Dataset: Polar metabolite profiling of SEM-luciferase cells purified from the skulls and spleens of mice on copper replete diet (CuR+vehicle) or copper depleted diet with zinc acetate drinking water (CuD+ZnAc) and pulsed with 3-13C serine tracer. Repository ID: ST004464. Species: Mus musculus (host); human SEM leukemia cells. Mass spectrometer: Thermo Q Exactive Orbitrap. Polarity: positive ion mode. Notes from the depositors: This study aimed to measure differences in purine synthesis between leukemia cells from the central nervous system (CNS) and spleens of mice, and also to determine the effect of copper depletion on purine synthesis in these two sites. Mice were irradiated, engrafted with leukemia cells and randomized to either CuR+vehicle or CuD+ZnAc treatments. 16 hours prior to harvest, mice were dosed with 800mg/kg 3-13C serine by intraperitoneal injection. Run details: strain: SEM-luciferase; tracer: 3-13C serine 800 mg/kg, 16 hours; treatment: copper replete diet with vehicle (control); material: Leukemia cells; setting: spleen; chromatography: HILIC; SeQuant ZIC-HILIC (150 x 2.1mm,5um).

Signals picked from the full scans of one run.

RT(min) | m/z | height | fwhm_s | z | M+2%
9.96 | 424.066 | 4.7e5 | 25 | 1 | -
9.96 | 307.054 | 3.1e5 | 38 | - | -
9.96 | 290.136 | 1.9e5 | 12 | - | -
9.96 | 319.147 | 1.7e5 | 9 | - | -
9.96 | 167.081 | 1.5e5 | 50 | - | -
9.96 | 236.091 | 1.4e5 | 16 | - | -
9.96 | 650.435 | 1.3e5 | 22 | - | -
9.96 | 170.081 | 1.2e5 | 24 | - | -
9.98 | 285.085 | 2.8e5 | 201 | - | -
9.98 | 377.147 | 2.8e5 | 210 | - | -
9.98 | 281.130 | 2.6e5 | 61 | - | -
9.98 | 283.010 | 2.1e5 | 15 | - | -
9.98 | 198.075 | 1.9e5 | 74 | - | -
9.98 | 181.060 | 1.4e5 | 40 | - | -
9.98 | 156.029 | 1.3e5 | 44 | - | -
9.98 | 191.163 | 1.3e5 | 17 | - | -
9.98 | 380.318 | 1.2e5 | 7 | - | -
10.00 | 253.098 | 8.9e5 | 102 | 1 | -
10.00 | 104.110 | 6.3e5 | 13 | - | -
10.00 | 103.131 | 4.8e5 | 129 | - | -
10.00 | 142.049 | 1.4e5 | 8 | - | -
10.00 | 411.091 | 1.0e5 | 12 | - | -
10.02 | 104.136 | 1.8e5 | 8 | - | -
10.02 | 189.195 | 1.1e5 | 8 | - | -
10.02 | 153.065 | 8.4e4 | 8 | - | -
10.03 | 174.039 | 3.0e5 | 29 | - | -
10.03 | 428.059 | 2.4e5 | 28 | - | -
10.03 | 723.480 | 2.2e5 | 96 | - | -
10.03 | 711.987 | 1.4e5 | 16 | - | -
10.03 | 328.991 | 1.2e5 | 33 | - | -
10.03 | 442.074 | 1.2e5 | 13 | - | -
10.03 | 216.193 | 1.2e5 | 62 | - | -
10.03 | 131.085 | 1.1e5 | 10 | - | -
10.03 | 230.170 | 1.1e5 | 8 | - | -
10.03 | 222.146 | 1.0e5 | 14 | - | -
10.03 | 356.263 | 1.0e5 | 6 | - | -
10.05 | 112.050 | 8.8e5 | 20 | - | -
10.05 | 142.947 | 4.9e5 | 29 | - | -
10.05 | 276.146 | 3.2e5 | 28 | - | -
10.05 | 667.088 | 1.4e5 | 14 | - | -
10.05 | 784.553 | 1.3e5 | 62 | - | -
10.05 | 432.255 | 1.2e5 | 23 | - | -
10.05 | 136.075 | 8.8e4 | 8 | - | -
10.07 | 245.051 | 2.8e5 | 14 | - | -
10.07 | 386.074 | 2.5e5 | 20 | - | -
10.07 | 136.112 | 1.5e5 | 25 | - | -
10.07 | 209.043 | 1.2e5 | 20 | - | -
10.07 | 242.207 | 9.6e4 | 8 | - | -
10.09 | 143.045 | 1.2e5 | 14 | - | -
10.09 | 120.044 | 1.0e5 | 22 | - | -
10.09 | 200.031 | 9.9e4 | 8 | - | -
10.11 | 299.026 | 1.2e5 | 13 | - | -
10.11 | 473.236 | 1.2e5 | 17 | - | -
10.11 | 211.069 | 1.1e5 | 8 | - | -
10.11 | 224.088 | 9.3e4 | 13 | - | -
10.11 | 658.476 | 8.7e4 | 18 | - | -
10.13 | 225.067 | 2.0e5 | 15 | - | -
10.13 | 343.090 | 1.6e5 | 24 | - | -
10.13 | 429.363 | 1.1e5 | 36 | - | -
10.13 | 224.052 | 8.9e4 | 8 | - | -
10.15 | 262.132 | 1.7e5 | 18 | - | -
10.15 | 729.072 | 1.7e5 | 15 | - | -
10.15 | 140.070 | 1.4e5 | 32 | - | -
10.15 | 127.050 | 1.4e5 | 51 | - | -
10.15 | 304.150 | 1.3e5 | 12 | - | -
10.15 | 294.072 | 1.2e5 | 24 | - | -
10.15 | 196.096 | 1.1e5 | 39 | - | -
10.17 | 347.042 | 4.9e5 | 24 | - | -
10.17 | 482.967 | 3.7e5 | 16 | - | -
10.17 | 277.046 | 3.4e5 | 13 | - | -
10.17 | 393.083 | 3.4e5 | 21 | - | -
10.17 | 370.115 | 2.9e5 | 18 | - | -
10.17 | 227.052 | 2.4e5 | 16 | - | -
10.17 | 226.068 | 1.4e5 | 70 | - | -
10.17 | 256.221 | 1.2e5 | 29 | - | -
10.17 | 451.141 | 1.1e5 | 14 | - | -
10.17 | 110.071 | 1.0e5 | 9 | - | -
10.17 | 461.181 | 9.7e4 | 9 | - | -
10.17 | 282.123 | 9.6e4 | 8 | - | -
10.19 | 342.087 | 1.1e6 | 33 | - | -
10.19 | 504.935 | 1.0e6 | 13 | 1 | 14
10.19 | 469.021 | 8.8e5 | 13 | 1 | -
10.19 | 367.075 | 8.4e5 | 50 | - | -
10.19 | 545.958 | 5.7e5 | 12 | - | -
10.19 | 499.993 | 5.3e5 | 12 | - | -
10.19 | 868.109 | 3.4e5 | 12 | 1 | -
10.19 | 602.909 | 2.9e5 | 9 | - | -
10.19 | 333.031 | 2.7e5 | 43 | - | -
10.19 | 521.959 | 2.7e5 | 13 | - | -
10.19 | 322.099 | 2.1e5 | 15 | - | -
10.19 | 610.035 | 2.0e5 | 12 | - | -
10.19 | 893.100 | 1.3e5 | 6 | - | -
10.19 | 562.985 | 1.3e5 | 9 | - | -
10.19 | 361.998 | 1.2e5 | 7 | - | -
10.19 | 160.096 | 1.1e5 | 12 | - | -
10.19 | 370.149 | 1.1e5 | 12 | - | -
10.19 | 200.091 | 1.1e5 | 7 | - | -
10.19 | 259.037 | 1.0e5 | 20 | - | -
10.19 | 142.086 | 1.0e5 | 23 | - | -
10.21 | 631.116 | 5.3e5 | 13 | 1 | -
